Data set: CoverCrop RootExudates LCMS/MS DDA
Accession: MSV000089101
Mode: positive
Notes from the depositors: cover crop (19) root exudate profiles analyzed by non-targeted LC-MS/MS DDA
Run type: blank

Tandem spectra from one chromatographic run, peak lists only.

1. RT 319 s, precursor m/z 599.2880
(114.0938, 5)
(120.0811, 74)
(120.0881, 20)
(142.0868, 54)
(146.0620, 11)
(177.1076, 4)
(184.0707, 5)
(184.0793, 10)
(185.0838, 3)
(261.1631, 12)
(277.1554, 100)
(278.1594, 5)
(418.2334, 7)

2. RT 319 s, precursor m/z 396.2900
(70.0653, 4)
(100.1129, 14)
(100.1192, 6)
(112.1137, 9)
(114.0940, 16)
(133.1076, 5)
(138.1296, 4)
(165.1046, 3)
(166.1242, 7)
(166.1325, 3)
(170.1174, 4)
(193.1613, 4)
(196.1734, 19)
(213.1947, 26)
(241.1624, 4)
(265.2319, 9)
(266.2165, 5)
(278.2215, 4)
(282.2629, 4)
(314.1885, 6)
(336.2642, 3)
(339.2130, 6)
(360.3122, 4)
(367.2150, 3)
(378.3113, 100)
(379.1826, 4)
(379.3200, 24)

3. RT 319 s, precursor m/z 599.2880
(114.0973, 4)
(120.0804, 64)
(121.0832, 6)
(142.0855, 38)
(146.0587, 13)
(146.0729, 3)
(177.1046, 3)
(184.0703, 9)
(185.0791, 7)
(261.1613, 16)
(277.1566, 100)
(278.1585, 8)
(278.1738, 5)
(287.1430, 6)
(418.2247, 5)
(418.2501, 5)
(599.2904, 7)

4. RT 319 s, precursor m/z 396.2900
(100.1124, 14)
(107.0801, 4)
(109.1001, 5)
(112.1147, 13)
(114.0903, 5)
(114.0969, 9)
(149.1055, 4)
(166.1255, 8)
(182.1617, 4)
(192.1904, 9)
(193.1267, 4)
(196.1721, 18)
(196.1820, 5)
(213.1972, 27)
(214.1412, 4)
(265.2200, 4)
(278.2215, 6)
(279.2091, 8)
(280.1392, 4)
(282.2525, 19)
(283.2501, 6)
(285.1419, 6)
(315.1645, 6)
(355.1042, 6)
(360.3014, 6)
(378.2041, 6)
(378.3123, 100)
(379.3160, 18)

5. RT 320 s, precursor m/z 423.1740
(112.1142, 100)
(123.0836, 20)
(125.1035, 26)
(140.1096, 44)
(147.1291, 30)
(179.1124, 21)
(180.1509, 23)
(231.1544, 33)
(249.0912, 23)
(256.1280, 32)
(284.0677, 23)
(303.1495, 25)
(323.2721, 23)
(335.2130, 25)
(341.1598, 26)
(342.2214, 26)
(351.1899, 33)
(361.2108, 24)
(362.2090, 27)
(363.1557, 32)
(365.1616, 40)
(365.2090, 48)
(391.1466, 26)
(405.2263, 44)
(406.2273, 38)
(406.2586, 27)
(406.2876, 22)
(406.3032, 31)

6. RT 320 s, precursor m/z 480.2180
(100.1148, 77)
(111.0803, 43)
(112.1139, 83)
(128.1140, 59)
(135.0845, 52)
(139.0842, 100)
(158.1092, 46)
(175.1145, 57)
(187.0969, 46)
(207.0656, 68)
(226.0869, 56)
(229.1565, 49)
(238.1219, 44)
(253.1573, 44)
(260.1818, 44)
(262.1748, 70)
(265.0993, 45)
(265.1104, 81)
(269.1524, 44)
(347.1418, 42)
(348.1514, 63)
(350.2568, 59)
(419.2432, 53)
(444.5215, 68)
(458.2316, 48)
(462.2399, 52)
(462.2924, 58)
(463.2448, 82)

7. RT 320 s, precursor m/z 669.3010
(116.0754, 15)
(146.0550, 20)
(146.0638, 39)
(176.0807, 14)
(233.0927, 88)
(234.0958, 18)
(256.1588, 47)
(357.1414, 18)
(383.1988, 17)
(391.1346, 14)
(414.1642, 100)
(415.1841, 32)
(419.3437, 15)
(425.2068, 15)
(437.2245, 16)
(477.3200, 15)
(494.1690, 16)
(503.6754, 21)
(515.2620, 15)
(536.7759, 19)
(590.3199, 25)
(610.2579, 19)
(615.2698, 22)
(624.2405, 15)
(625.2599, 19)
(630.3285, 15)
(634.3004, 16)
(638.6646, 16)

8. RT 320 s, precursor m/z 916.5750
(89.0637, 5)
(131.0673, 1)
(131.0762, 1)
(133.0860, 11)
(133.0926, 5)
(134.0913, 1)
(177.1103, 8)
(177.1215, 6)
(221.1376, 5)
(265.1633, 4)
(301.1189, 1)
(353.2132, 3)
(353.2254, 1)
(397.2452, 2)
(441.2779, 2)
(529.3278, 1)
(538.7933, 2)
(564.3112, 2)
(573.3503, 3)
(752.6134, 1)
(790.4253, 1)
(853.6915, 1)
(896.0776, 1)
(899.5467, 35)
(900.5488, 15)
(901.5540, 2)
(902.3705, 1)
(916.5675, 100)

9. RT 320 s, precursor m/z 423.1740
(96.0816, 16)
(105.0778, 16)
(112.1120, 100)
(135.0842, 32)
(138.0908, 18)
(151.0764, 22)
(154.0684, 16)
(179.1052, 21)
(186.1349, 16)
(189.1277, 18)
(196.0712, 16)
(203.0847, 17)
(226.1133, 29)
(236.1683, 29)
(265.1461, 17)
(286.2137, 17)
(297.0700, 15)
(299.1043, 22)
(305.1603, 27)
(325.1211, 23)
(335.1935, 25)
(338.0547, 16)
(342.1755, 17)
(343.1831, 16)
(365.1767, 22)
(405.2111, 23)
(406.2199, 33)
(406.2296, 16)

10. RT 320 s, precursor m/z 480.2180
(111.0467, 23)
(112.1126, 100)
(114.1359, 35)
(207.0710, 22)
(230.1246, 19)
(247.0659, 30)
(247.1578, 23)
(262.1140, 22)
(265.1087, 25)
(266.1152, 26)
(275.2125, 25)
(287.1701, 21)
(310.1009, 19)
(311.6889, 37)
(336.1695, 19)
(345.1992, 23)
(363.1607, 41)
(379.2233, 25)
(380.7743, 19)
(391.2360, 22)
(423.2163, 25)
(452.2681, 28)
(453.0343, 20)
(462.0765, 20)
(462.2752, 25)
(462.3099, 29)
(462.9919, 23)
(480.2248, 100)

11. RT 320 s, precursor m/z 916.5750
(89.0580, 3)
(131.0732, 1)
(133.0855, 12)
(133.0954, 3)
(161.1191, 1)
(175.0964, 4)
(177.1135, 10)
(177.1237, 2)
(219.1295, 2)
(221.1402, 2)
(263.1655, 1)
(309.1844, 1)
(309.1994, 1)
(353.2132, 2)
(397.2518, 3)
(485.2939, 2)
(488.2660, 1)
(529.3270, 3)
(697.9138, 2)
(852.3933, 1)
(899.5422, 32)
(900.5518, 15)
(901.5496, 1)
(916.5697, 100)

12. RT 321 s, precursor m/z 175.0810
(77.0381, 20)
(91.0547, 38)
(105.0661, 12)
(105.0716, 17)
(106.0704, 10)
(115.0543, 28)
(115.0598, 12)
(116.0598, 19)
(117.0718, 37)
(117.0790, 10)
(119.0877, 100)
(127.0541, 10)
(128.0626, 10)
(129.0689, 20)
(131.0538, 10)
(131.0720, 9)
(132.0915, 10)
(133.1004, 9)
(138.9884, 10)
(141.0682, 13)
(141.0753, 19)
(142.0775, 31)
(145.0647, 48)
(147.0825, 8)
(147.1169, 14)
(157.0991, 14)
(160.0904, 34)
(160.1034, 12)

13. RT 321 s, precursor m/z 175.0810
(79.0606, 11)
(80.0546, 14)
(91.0555, 72)
(103.0555, 22)
(104.0663, 22)
(105.0653, 26)
(105.0741, 11)
(115.0554, 55)
(117.0659, 15)
(118.0692, 15)
(118.0784, 18)
(119.0848, 100)
(126.0553, 13)
(131.0519, 21)
(131.0834, 28)
(133.0614, 25)
(135.0845, 15)
(142.0561, 17)
(142.0776, 48)
(142.0871, 19)
(143.0862, 15)
(145.0670, 56)
(147.0811, 13)
(159.0845, 15)
(160.0847, 23)
(160.0936, 27)
(160.1056, 14)
(161.0862, 17)

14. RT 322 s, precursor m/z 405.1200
(112.1092, 21)
(123.0861, 17)
(135.0786, 11)
(169.1314, 13)
(182.1652, 10)
(217.1737, 10)
(236.1669, 11)
(275.0818, 100)
(276.0851, 11)
(303.0826, 10)
(303.1524, 13)
(322.1870, 10)
(322.8587, 16)
(323.1402, 10)
(324.1738, 13)
(331.0759, 14)
(359.2658, 14)
(359.2769, 21)
(365.1588, 11)
(365.1733, 10)
(376.0698, 10)
(387.1291, 28)
(387.1411, 22)
(387.2400, 18)
(387.2724, 28)
(388.1936, 12)
(388.2186, 10)
(388.2459, 17)

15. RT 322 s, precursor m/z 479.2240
(95.0566, 32)
(112.1143, 100)
(136.0788, 24)
(201.1311, 26)
(207.0716, 33)
(217.1322, 28)
(228.1320, 26)
(265.1079, 73)
(280.1767, 23)
(280.9838, 35)
(305.0995, 45)
(325.1265, 23)
(331.1818, 29)
(336.1558, 21)
(337.1231, 34)
(361.1300, 30)
(400.1734, 23)
(419.2866, 27)
(420.2035, 38)
(426.2701, 35)
(433.2505, 34)
(436.1682, 21)
(436.3686, 33)
(444.3127, 24)
(450.2472, 91)
(450.7342, 24)
(461.2430, 50)
(462.2560, 29)

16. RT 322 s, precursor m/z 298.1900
(91.0551, 4)
(107.0703, 5)
(107.0854, 5)
(109.1038, 8)
(122.0973, 36)
(186.0927, 4)
(199.0836, 4)
(199.0994, 3)
(201.1134, 32)
(201.1275, 6)
(216.1387, 100)
(217.1403, 16)
(283.1933, 32)
(298.1867, 6)

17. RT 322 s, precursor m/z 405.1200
(96.0816, 42)
(105.0702, 49)
(123.0791, 93)
(126.1342, 44)
(146.0647, 54)
(176.1131, 50)
(207.0512, 43)
(220.1743, 66)
(239.1221, 50)
(239.1936, 65)
(275.0778, 80)
(275.0902, 80)
(275.2118, 53)
(277.1234, 44)
(278.1834, 53)
(299.1581, 57)
(299.2219, 47)
(301.2341, 44)
(306.1660, 63)
(323.2074, 50)
(344.2192, 44)
(359.2740, 64)
(370.2857, 48)
(387.1321, 100)
(387.1479, 79)
(387.1732, 84)
(387.2683, 67)
(388.2564, 74)

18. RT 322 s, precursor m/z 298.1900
(107.0730, 6)
(107.0850, 4)
(122.0973, 36)
(188.1082, 3)
(199.0840, 4)
(201.1164, 31)
(216.1395, 100)
(217.1407, 20)
(217.1536, 3)
(283.1965, 20)

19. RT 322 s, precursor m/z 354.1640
(107.0891, 32)
(112.1143, 100)
(113.1186, 24)
(115.0772, 28)
(121.0926, 33)
(123.0758, 26)
(123.0860, 42)
(123.1181, 29)
(126.1259, 24)
(135.0858, 53)
(156.0686, 28)
(158.1077, 24)
(184.1080, 43)
(194.1600, 29)
(213.1049, 27)
(220.0614, 24)
(224.1407, 27)
(254.1723, 28)
(255.0982, 25)
(263.1530, 33)
(267.0697, 29)
(273.1644, 29)
(274.1136, 28)
(295.0692, 33)
(296.1547, 28)
(312.1766, 29)
(336.2487, 52)
(354.1630, 70)

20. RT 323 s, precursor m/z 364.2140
(83.0909, 8)
(112.1120, 100)
(113.0608, 4)
(113.1138, 4)
(119.0843, 4)
(123.0777, 12)
(123.0855, 3)
(141.0918, 23)
(147.1196, 6)
(151.1131, 3)
(179.0434, 4)
(181.0572, 4)
(197.1015, 4)
(221.1148, 12)
(238.1772, 4)
(264.2072, 4)
(265.1576, 4)
(277.1528, 3)
(277.1756, 10)
(281.1322, 5)
(305.1396, 5)
(307.1357, 4)
(320.2759, 3)
(323.1385, 5)
(323.1725, 5)
(346.1459, 5)
(346.2470, 6)
(347.1876, 13)

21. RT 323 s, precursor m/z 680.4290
(89.0628, 24)
(99.0856, 9)
(133.0896, 100)
(143.1132, 7)
(146.0709, 11)
(177.1109, 45)
(177.1289, 7)
(187.1311, 7)
(201.1182, 7)
(205.1572, 10)
(221.1412, 19)
(224.1214, 8)
(231.1594, 15)
(372.6814, 8)
(376.8410, 9)
(401.1787, 9)
(415.2603, 12)
(452.7316, 9)
(513.5549, 9)
(539.2671, 9)
(576.8203, 9)
(631.7727, 8)
(646.8652, 20)
(659.7708, 15)
(662.4200, 9)
(663.4130, 91)
(664.3911, 11)
(664.4177, 21)

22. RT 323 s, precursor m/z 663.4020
(85.0657, 13)
(89.0615, 74)
(99.0490, 26)
(131.0756, 17)
(133.0638, 19)
(133.0823, 38)
(133.0880, 100)
(160.1215, 14)
(177.1131, 36)
(182.0879, 13)
(206.1239, 14)
(221.1488, 18)
(249.1763, 19)
(261.0473, 13)
(266.1471, 13)
(280.1586, 13)
(292.1818, 15)
(293.1974, 14)
(338.0309, 14)
(396.3094, 21)
(460.2324, 21)
(535.2611, 16)
(542.5656, 13)
(565.2843, 15)
(576.3386, 14)
(584.3982, 13)
(645.3364, 15)
(647.3785, 14)

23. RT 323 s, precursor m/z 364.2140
(111.0497, 10)
(112.1151, 100)
(113.0709, 13)
(121.0315, 14)
(123.0816, 15)
(141.0916, 10)
(141.1016, 10)
(159.0837, 14)
(173.1417, 14)
(185.1001, 10)
(221.1139, 20)
(231.1727, 9)
(235.1269, 10)
(249.1105, 11)
(265.1099, 11)
(277.1786, 37)
(282.1195, 10)
(283.1525, 12)
(292.1966, 12)
(301.1882, 13)
(303.2141, 14)
(305.1429, 12)
(305.1880, 10)
(307.1469, 11)
(323.1529, 13)
(347.1821, 32)
(347.2249, 15)
(347.2551, 11)

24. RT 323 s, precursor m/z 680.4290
(89.0573, 20)
(131.0768, 26)
(133.0841, 36)
(133.0894, 72)
(133.0956, 86)
(145.0513, 17)
(162.1273, 18)
(175.1149, 20)
(177.1098, 34)
(187.1372, 25)
(265.1631, 18)
(277.1553, 31)
(283.1937, 17)
(293.2127, 18)
(363.2519, 19)
(369.1531, 16)
(371.2375, 18)
(407.7498, 16)
(412.2220, 15)
(524.8564, 28)
(525.2065, 15)
(534.7892, 18)
(536.3007, 31)
(651.2801, 18)
(663.2831, 18)
(663.4013, 30)
(663.4199, 100)
(664.4283, 16)

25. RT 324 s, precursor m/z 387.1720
(84.0440, 39)
(112.1131, 100)
(113.0655, 49)
(118.0741, 42)
(119.0999, 43)
(121.0306, 56)
(123.0831, 46)
(133.1020, 52)
(151.1121, 41)
(162.1291, 57)
(189.0929, 57)
(221.1748, 48)
(228.1439, 48)
(249.1721, 48)
(253.1347, 61)
(256.1034, 44)
(273.1613, 46)
(287.1769, 63)
(288.1917, 39)
(305.1866, 58)
(306.1141, 39)
(306.1862, 77)
(309.2639, 43)
(331.2138, 42)
(347.1589, 56)
(347.1810, 54)
(369.2543, 60)
(381.1597, 48)

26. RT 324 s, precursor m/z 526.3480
(112.0482, 13)
(112.1135, 19)
(114.0949, 21)
(123.0456, 11)
(127.0507, 15)
(209.1638, 15)
(210.1491, 100)
(211.1581, 17)
(228.1630, 27)
(241.0841, 10)
(268.2100, 13)
(276.7282, 11)
(282.2062, 24)
(293.2309, 10)
(331.2570, 13)
(331.7497, 33)
(332.2542, 11)
(380.2660, 11)
(382.3067, 11)
(409.1842, 14)
(424.1752, 10)
(445.3299, 10)
(452.2228, 11)
(453.3531, 16)
(453.8377, 11)
(473.3570, 11)
(483.2399, 16)
(509.2341, 12)

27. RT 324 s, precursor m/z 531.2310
(112.1130, 68)
(135.0810, 24)
(172.1331, 17)
(210.1597, 14)
(233.1008, 9)
(241.1769, 12)
(257.0681, 15)
(260.2077, 13)
(284.0966, 10)
(289.0872, 10)
(299.1108, 18)
(315.0804, 12)
(317.1498, 10)
(326.1039, 16)
(326.1210, 10)
(327.9940, 10)
(347.2784, 10)
(359.0935, 10)
(375.0905, 39)
(376.0920, 14)
(393.2803, 10)
(419.0920, 10)
(480.2278, 12)
(487.2209, 100)
(488.2141, 18)
(496.9464, 10)
(511.1988, 10)
(513.3016, 10)

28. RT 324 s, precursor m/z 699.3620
(112.1176, 100)
(137.1000, 40)
(250.1784, 56)
(250.1902, 68)
(331.2067, 38)
(361.1580, 38)
(388.3144, 39)
(404.1666, 43)
(427.1409, 40)
(430.2389, 49)
(456.2655, 37)
(473.1706, 49)
(488.2546, 46)
(505.3318, 55)
(513.8777, 45)
(518.2797, 41)
(540.2583, 37)
(560.2769, 53)
(579.2602, 41)
(586.9305, 47)
(594.3076, 46)
(614.6390, 77)
(631.9757, 40)
(653.2230, 41)
(656.8336, 41)
(667.7950, 56)
(681.4226, 67)
(685.0219, 46)

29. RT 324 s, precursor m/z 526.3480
(112.1120, 21)
(127.0357, 15)
(182.1597, 17)
(190.1327, 14)
(209.1693, 33)
(210.1496, 100)
(211.1576, 31)
(223.0587, 17)
(227.1867, 15)
(228.1611, 27)
(245.1880, 35)
(245.1993, 15)
(268.2074, 16)
(268.2187, 15)
(268.7211, 26)
(300.2162, 15)
(332.2464, 29)
(335.1597, 16)
(336.2326, 14)
(395.2767, 15)
(435.3230, 14)
(441.2648, 18)
(444.8248, 25)
(453.3510, 16)
(454.3384, 24)
(482.7842, 25)
(509.2867, 16)
(526.3472, 35)

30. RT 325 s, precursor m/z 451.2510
(68.0552, 29)
(82.0422, 29)
(97.0692, 27)
(103.0593, 27)
(112.1094, 74)
(112.1157, 100)
(120.0802, 31)
(137.1023, 31)
(155.0522, 33)
(159.0853, 27)
(177.1266, 28)
(179.0920, 33)
(224.1783, 27)
(226.1315, 27)
(228.1623, 29)
(233.1563, 30)
(249.1594, 31)
(267.0957, 33)
(289.1469, 26)
(321.1436, 28)
(322.2558, 27)
(352.1272, 27)
(358.2178, 30)
(371.1868, 31)
(392.2491, 29)
(395.7975, 30)
(433.2245, 65)
(434.2518, 32)

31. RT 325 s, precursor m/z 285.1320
(81.0679, 6)
(84.0971, 11)
(109.0683, 9)
(111.0820, 8)
(111.1202, 11)
(114.1283, 7)
(121.1144, 8)
(131.0829, 6)
(145.0970, 9)
(145.1045, 9)
(157.1071, 10)
(158.1046, 7)
(159.0898, 6)
(161.1035, 6)
(161.1331, 12)
(172.0824, 13)
(179.1210, 7)
(179.1442, 8)
(185.1319, 7)
(186.1009, 10)
(186.1394, 10)
(187.0519, 6)
(199.0986, 13)
(267.0959, 8)
(268.1795, 6)
(270.0498, 11)
(271.0592, 25)
(271.0694, 100)

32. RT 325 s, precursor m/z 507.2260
(97.0646, 13)
(99.0618, 18)
(112.1099, 18)
(151.0727, 12)
(156.0737, 13)
(220.0974, 20)
(221.1554, 12)
(225.1215, 19)
(232.1165, 14)
(236.1719, 14)
(270.1449, 13)
(285.2401, 12)
(340.1285, 21)
(347.2738, 13)
(361.2532, 12)
(364.1625, 15)
(378.1911, 15)
(379.2688, 13)
(392.0764, 15)
(397.2016, 30)
(405.2239, 16)
(437.2139, 26)
(438.1921, 12)
(448.2539, 19)
(472.3071, 12)
(472.3605, 34)
(490.2595, 19)
(507.2187, 100)

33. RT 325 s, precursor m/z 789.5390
(223.1018, 1)
(385.2221, 1)
(562.2979, 1)
(588.2310, 1)
(700.3533, 1)
(789.5466, 100)

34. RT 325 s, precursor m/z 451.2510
(81.0562, 13)
(112.1122, 66)
(120.0865, 10)
(123.0905, 13)
(131.0926, 15)
(138.0667, 11)
(161.0911, 17)
(167.1241, 13)
(170.1199, 10)
(180.0866, 10)
(192.1903, 22)
(212.1222, 11)
(221.1174, 11)
(248.9578, 10)
(277.6903, 12)
(282.6966, 10)
(348.1342, 14)
(359.3571, 18)
(392.1751, 10)
(393.1398, 17)
(409.2516, 11)
(422.7663, 10)
(433.2219, 15)
(433.3235, 27)
(434.2346, 18)
(434.2877, 14)
(434.3044, 17)
(451.2479, 100)

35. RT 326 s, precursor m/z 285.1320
(94.0744, 9)
(95.0853, 14)
(105.0723, 24)
(109.1095, 11)
(121.0978, 11)
(123.0761, 10)
(125.0998, 15)
(157.1027, 20)
(158.1161, 20)
(161.1324, 17)
(170.1013, 20)
(177.1156, 12)
(179.1438, 27)
(183.0652, 11)
(211.1085, 12)
(227.1377, 10)
(228.1187, 16)
(231.1581, 13)
(245.1226, 10)
(253.0575, 12)
(257.1729, 10)
(258.0596, 15)
(270.0569, 29)
(270.0702, 10)
(271.0457, 10)
(271.0700, 100)
(271.0834, 21)
(285.1337, 13)

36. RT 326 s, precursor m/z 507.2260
(112.1096, 91)
(113.1238, 38)
(149.1416, 68)
(154.1164, 39)
(189.0995, 44)
(191.1708, 57)
(203.1381, 45)
(224.1370, 37)
(233.0550, 43)
(245.0782, 44)
(264.1696, 41)
(272.0999, 84)
(291.1499, 62)
(326.0302, 50)
(345.2267, 47)
(350.1818, 40)
(351.0893, 40)
(373.1884, 60)
(408.2044, 49)
(436.1673, 62)
(447.2052, 49)
(450.1823, 75)
(453.2053, 57)
(485.7310, 100)
(489.2179, 39)
(489.3047, 53)
(490.3115, 72)
(504.2789, 72)

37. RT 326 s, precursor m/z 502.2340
(83.0584, 52)
(110.0879, 31)
(112.1102, 74)
(112.1201, 34)
(122.1013, 39)
(124.1166, 41)
(145.1034, 44)
(253.1522, 49)
(291.1316, 46)
(310.8427, 42)
(311.1869, 33)
(324.1480, 30)
(335.6662, 74)
(339.2000, 45)
(354.2622, 34)
(372.2481, 90)
(392.2542, 34)
(404.0371, 62)
(404.2267, 39)
(404.7209, 36)
(407.3008, 31)
(456.2487, 31)
(469.7436, 39)
(472.2589, 33)
(484.3128, 81)
(485.1580, 49)
(485.2769, 47)
(502.2290, 100)

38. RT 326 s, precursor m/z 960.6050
(87.0512, 1)
(89.0604, 1)
(133.0861, 10)
(133.0955, 2)
(175.0974, 1)
(177.1158, 8)
(219.1216, 1)
(221.1475, 5)
(265.1685, 4)
(307.1802, 2)
(309.1830, 1)
(529.3229, 2)
(529.3428, 1)
(547.2451, 1)
(571.3434, 1)
(593.2557, 1)
(700.3180, 2)
(745.2963, 1)
(780.8799, 2)
(901.9279, 2)
(922.3482, 1)
(924.7711, 2)
(943.2654, 1)
(943.5731, 32)
(944.5248, 1)
(944.5884, 11)
(957.5452, 1)
(960.5955, 100)

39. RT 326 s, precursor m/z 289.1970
(91.0559, 7)
(95.0614, 15)
(96.0698, 11)
(101.0245, 6)
(105.0684, 6)
(112.1128, 6)
(123.0909, 11)
(125.0735, 83)
(126.0855, 6)
(134.1223, 10)
(135.0888, 8)
(174.1028, 6)
(177.1409, 5)
(190.1245, 76)
(190.9962, 5)
(191.1644, 8)
(202.1205, 6)
(207.1511, 100)
(208.1349, 14)
(208.1478, 9)
(208.1572, 9)
(208.1769, 7)
(231.1989, 7)
(235.1227, 6)
(248.0679, 10)
(253.1990, 6)
(261.0855, 6)
(271.2214, 6)

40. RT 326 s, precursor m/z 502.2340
(110.0818, 31)
(112.1080, 35)
(112.1135, 41)
(131.0880, 41)
(157.1068, 31)
(170.1707, 32)
(177.0980, 62)
(189.0711, 32)
(207.1224, 55)
(217.1197, 29)
(237.1485, 34)
(298.1422, 29)
(352.7153, 56)
(360.2415, 37)
(426.8614, 47)
(440.1943, 40)
(444.2278, 45)
(458.2514, 38)
(459.2145, 30)
(462.2281, 45)
(472.7624, 57)
(473.2653, 100)
(480.7512, 31)
(484.2806, 48)
(484.3451, 37)
(484.7831, 57)
(485.2765, 40)
(485.2977, 29)

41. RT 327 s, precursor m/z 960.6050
(89.0582, 3)
(133.0864, 13)
(133.0949, 3)
(157.9272, 3)
(175.0990, 6)
(212.1466, 4)
(309.1902, 4)
(361.2105, 3)
(397.2471, 5)
(399.2792, 6)
(469.1731, 3)
(521.0736, 4)
(529.3220, 10)
(612.3214, 3)
(705.2344, 4)
(730.3477, 4)
(732.8250, 4)
(750.2404, 3)
(773.9929, 4)
(781.4540, 3)
(926.4276, 4)
(930.4730, 3)
(943.5602, 25)
(944.5802, 18)
(947.4252, 3)
(951.9116, 3)
(955.8130, 9)
(960.5970, 100)

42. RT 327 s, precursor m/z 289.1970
(95.0596, 29)
(96.0632, 11)
(96.0689, 17)
(109.0733, 9)
(109.0802, 17)
(112.1189, 16)
(125.0713, 41)
(125.0794, 16)
(126.0744, 11)
(146.0736, 9)
(147.0877, 10)
(149.1118, 23)
(150.0902, 9)
(160.1120, 12)
(161.1194, 10)
(163.1269, 33)
(172.1111, 10)
(173.0709, 10)
(188.0962, 10)
(190.1232, 54)
(190.1342, 18)
(191.1139, 13)
(207.1492, 100)
(208.1405, 25)
(208.1548, 10)
(219.1868, 16)
(231.1917, 9)
(233.1761, 9)

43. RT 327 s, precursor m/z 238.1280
(196.1115, 3)
(208.1116, 29)
(209.1214, 43)
(210.1232, 3)
(222.1279, 58)
(223.1353, 100)
(224.1396, 6)

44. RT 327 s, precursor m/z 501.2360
(84.0488, 41)
(97.0365, 38)
(112.0838, 41)
(114.0934, 45)
(123.0832, 43)
(135.0868, 57)
(147.1243, 100)
(168.1021, 49)
(179.0739, 56)
(189.0937, 62)
(234.1066, 92)
(253.1293, 44)
(262.1596, 84)
(306.1779, 50)
(340.2615, 46)
(341.1762, 48)
(366.1532, 39)
(370.1479, 45)
(380.0902, 67)
(382.2946, 45)
(401.2282, 60)
(404.2088, 81)
(442.6721, 40)
(457.2745, 50)
(472.7611, 53)
(483.2491, 52)
(483.2689, 39)
(493.3395, 77)

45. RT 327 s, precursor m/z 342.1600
(94.0808, 4)
(135.0466, 4)
(136.0900, 4)
(187.1161, 4)
(197.1116, 3)
(199.1086, 6)
(216.1412, 3)
(217.1057, 100)
(218.1181, 4)
(224.1696, 4)
(260.1676, 3)
(300.2322, 4)
(301.1433, 3)

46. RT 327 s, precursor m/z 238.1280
(196.1122, 5)
(208.1120, 24)
(209.1213, 39)
(210.1234, 6)
(222.1273, 45)
(222.1416, 6)
(223.1362, 100)
(224.1387, 10)

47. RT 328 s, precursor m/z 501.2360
(111.0782, 61)
(112.1137, 89)
(114.0519, 53)
(126.0582, 57)
(135.0760, 52)
(153.1348, 100)
(158.0855, 65)
(162.0913, 61)
(176.1092, 71)
(215.1121, 61)
(218.1508, 65)
(233.1019, 86)
(268.1250, 66)
(313.6824, 59)
(323.2005, 57)
(386.8585, 70)
(396.2227, 54)
(398.2539, 90)
(401.2264, 54)
(428.7388, 79)
(460.1353, 66)
(466.2778, 61)
(472.2583, 77)
(474.2492, 96)
(483.2372, 79)
(483.3158, 96)
(484.2430, 58)
(485.2632, 65)

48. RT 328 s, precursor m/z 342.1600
(93.0744, 3)
(112.1153, 7)
(118.0829, 6)
(128.0719, 5)
(161.1039, 6)
(163.0703, 3)
(199.1001, 5)
(217.1062, 100)
(217.1169, 25)
(228.1631, 3)
(229.0956, 4)
(242.1296, 4)
(243.0391, 3)
(254.0964, 4)
(260.1659, 5)
(261.1572, 8)
(267.1706, 6)
(301.1346, 7)
(307.2048, 3)
(314.2564, 4)
(325.1258, 3)

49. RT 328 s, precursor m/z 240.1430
(159.0930, 6)
(171.1072, 4)
(184.1036, 5)
(184.1164, 27)
(184.1277, 3)
(196.1165, 9)
(196.1268, 4)
(197.1318, 3)
(208.1146, 4)
(210.1287, 83)
(211.1252, 7)
(211.1368, 14)
(224.1401, 30)
(224.1513, 26)
(225.1534, 100)
(226.1543, 12)

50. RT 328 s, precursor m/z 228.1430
(147.0930, 8)
(184.1080, 4)
(184.1183, 6)
(185.1209, 5)
(198.1247, 7)
(198.1361, 5)
(212.1427, 7)
(213.1516, 100)
(214.1556, 14)

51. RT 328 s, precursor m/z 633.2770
(120.0820, 76)
(121.0860, 5)
(146.0653, 7)
(148.0780, 5)
(176.0694, 24)
(176.0787, 23)
(177.0749, 4)
(277.1547, 100)
(278.1561, 12)
(278.1713, 3)
(295.1414, 10)
(321.1226, 6)
(452.2145, 5)
(452.2342, 5)
